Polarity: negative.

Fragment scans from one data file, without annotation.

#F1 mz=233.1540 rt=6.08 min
Very strong: 233.1539; 134.8641
Strong: 132.8665
Weak: 205.1608; 221.2672

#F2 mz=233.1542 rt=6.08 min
Very strong: 134.8642; 132.8666
Strong: 233.1539
Medium: 205.1585
Weak: 221.2686

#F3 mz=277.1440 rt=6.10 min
Very strong: 96.9586
Medium: 81.9518
Weak: 79.9560

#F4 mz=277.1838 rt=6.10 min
Very strong: 96.9587
Medium: 81.9518; 79.9560

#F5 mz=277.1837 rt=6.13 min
Very strong: 81.9517
Strong: 96.9587
Medium: 79.9559; 81.9599
Weak: 82.9593

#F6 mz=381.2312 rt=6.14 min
Very strong: 381.2307
Strong: 313.1665
Medium: 363.1842; 297.1525
Weak: 96.9588; 363.6684; 221.2575; 263.0869; 97.9893

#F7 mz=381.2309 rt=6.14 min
Very strong: 381.2303; 313.1671; 96.9587
Strong: 363.1875
Medium: 216.0204; 297.1526
Weak: 122.9745

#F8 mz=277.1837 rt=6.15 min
Very strong: 81.9518
Medium: 79.9560; 96.9587; 81.9599
Weak: 82.9596

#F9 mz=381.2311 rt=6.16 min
Very strong: 381.2308
Strong: 313.1666
Medium: 363.1865; 96.9587
Weak: 142.0080; 350.1462; 297.1514; 187.9503; 221.2679; 137.9595

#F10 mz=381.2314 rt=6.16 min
Very strong: 313.1662; 381.2302; 96.9587
Medium: 363.1843
Weak: 154.0282; 221.2700; 94.9858; 93.0244; 176.9075

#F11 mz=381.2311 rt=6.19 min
Very strong: 313.1660; 381.2301; 96.9587
Medium: 363.1853
Weak: 304.2852; 82.0298; 73.0176

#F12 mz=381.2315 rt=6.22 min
Very strong: 313.1664
Strong: 381.2322; 96.9590
Weak: 311.1670; 363.1827; 360.7813; 82.0012; 162.9377

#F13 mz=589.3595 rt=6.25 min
Very strong: 216.0239
Medium: 79.9564; 313.1702; 311.1683; 406.3679; 176.1715; 71.9047; 120.8897; 417.7431

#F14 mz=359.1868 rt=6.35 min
Very strong: 291.1996
Strong: 79.9560
Weak: 80.9636

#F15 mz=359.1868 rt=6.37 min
Very strong: 79.9559
Weak: 80.9637

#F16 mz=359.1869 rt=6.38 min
Very strong: 291.1997
Weak: 79.9559

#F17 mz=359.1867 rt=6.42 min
Very strong: 291.1996
Medium: 79.9560

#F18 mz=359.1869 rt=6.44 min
Very strong: 291.1997
Weak: 79.9560

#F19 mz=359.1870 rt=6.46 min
Very strong: 291.1995
Weak: 79.9560

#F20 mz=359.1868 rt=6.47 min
Very strong: 291.1996
Strong: 79.9560
Weak: 80.9637

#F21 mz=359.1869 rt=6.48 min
Very strong: 291.1995
Weak: 79.9559

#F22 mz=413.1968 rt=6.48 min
Very strong: 153.0907; 277.1826
Medium: 305.2169; 291.9564; 108.8764; 145.0654; 215.1052

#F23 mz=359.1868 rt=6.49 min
Very strong: 291.1997
Strong: 79.9559
Weak: 80.9635

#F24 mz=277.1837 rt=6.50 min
Very strong: 81.9517
Medium: 79.9559; 96.9587; 81.9597
Weak: 217.8313; 82.9595

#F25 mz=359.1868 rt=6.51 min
Very strong: 79.9559
Weak: 80.9639; 291.1999

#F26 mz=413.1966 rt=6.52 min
Very strong: 153.0904
Strong: 277.1819
Medium: 305.2161; 221.2777; 74.0148; 149.1065; 63.9255

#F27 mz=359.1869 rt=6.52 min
Very strong: 291.1997
Strong: 79.9560
Weak: 80.9635

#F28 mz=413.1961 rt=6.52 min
Very strong: 277.1834; 153.0906
Medium: 305.2146; 311.1740; 399.1888; 79.9554; 332.1460; 290.2719; 108.8608; 84.0337

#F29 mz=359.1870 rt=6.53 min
Very strong: 291.1996
Weak: 79.9560

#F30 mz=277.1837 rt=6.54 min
Very strong: 81.9518
Strong: 96.9585
Medium: 79.9558
Weak: 82.9593; 226.0922; 66.9040; 55.8992

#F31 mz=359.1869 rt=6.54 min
Very strong: 291.1996
Strong: 79.9560
Weak: 80.9638; 217.8394

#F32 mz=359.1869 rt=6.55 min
Very strong: 291.1995
Weak: 79.9559

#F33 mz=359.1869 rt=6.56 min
Very strong: 291.1996
Strong: 79.9560
Weak: 80.9636

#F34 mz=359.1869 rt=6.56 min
Very strong: 79.9559
Weak: 80.9638; 291.1994

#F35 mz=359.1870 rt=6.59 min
Very strong: 291.1996
Weak: 79.9561

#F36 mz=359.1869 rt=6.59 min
Very strong: 79.9559
Weak: 80.9637; 291.1993

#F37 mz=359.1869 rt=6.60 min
Very strong: 291.1996
Strong: 79.9560
Weak: 80.9637

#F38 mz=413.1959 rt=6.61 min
Very strong: 153.0903
Strong: 277.1818
Medium: 215.1074; 173.0965; 305.2135; 67.9307; 104.0379

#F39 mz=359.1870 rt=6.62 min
Very strong: 291.1995
Strong: 79.9560
Weak: 80.9635

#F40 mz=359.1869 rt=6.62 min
Very strong: 79.9559
Weak: 80.9636; 291.1991

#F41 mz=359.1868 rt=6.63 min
Very strong: 291.1996
Weak: 79.9560; 217.8499

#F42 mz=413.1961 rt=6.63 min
Very strong: 153.0905
Strong: 277.1856
Medium: 221.2746; 185.8900; 197.0957; 69.0331; 247.0898; 142.8921

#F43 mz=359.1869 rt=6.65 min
Very strong: 291.1996
Weak: 79.9559; 217.8438

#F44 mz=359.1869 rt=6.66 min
Very strong: 291.1995
Strong: 79.9561

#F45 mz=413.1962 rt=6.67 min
Very strong: 153.0906
Medium: 145.0651; 221.2681; 399.2477; 310.3754; 343.6958; 94.0424; 51.9449

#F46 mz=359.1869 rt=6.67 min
Very strong: 79.9560

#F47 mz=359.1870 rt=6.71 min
Very strong: 291.1999
Weak: 217.8432; 79.9559

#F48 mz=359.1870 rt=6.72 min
Very strong: 79.9559
Weak: 291.1993

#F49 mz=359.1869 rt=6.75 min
Very strong: 291.1996
Strong: 79.9559
Weak: 101.5149; 82.6578; 108.7050

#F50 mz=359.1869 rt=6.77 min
Very strong: 291.1995
Strong: 79.9559
Weak: 301.7839; 221.2803; 292.6837; 58.0268; 134.9043; 51.9446

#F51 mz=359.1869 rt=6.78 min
Very strong: 79.9559
Weak: 80.9635; 221.2679

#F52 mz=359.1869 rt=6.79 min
Very strong: 291.1993
Strong: 79.9558
Weak: 121.8322; 110.8465; 235.8453; 264.2586; 157.9990; 64.0894

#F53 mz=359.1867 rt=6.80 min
Very strong: 79.9559
Weak: 221.2664
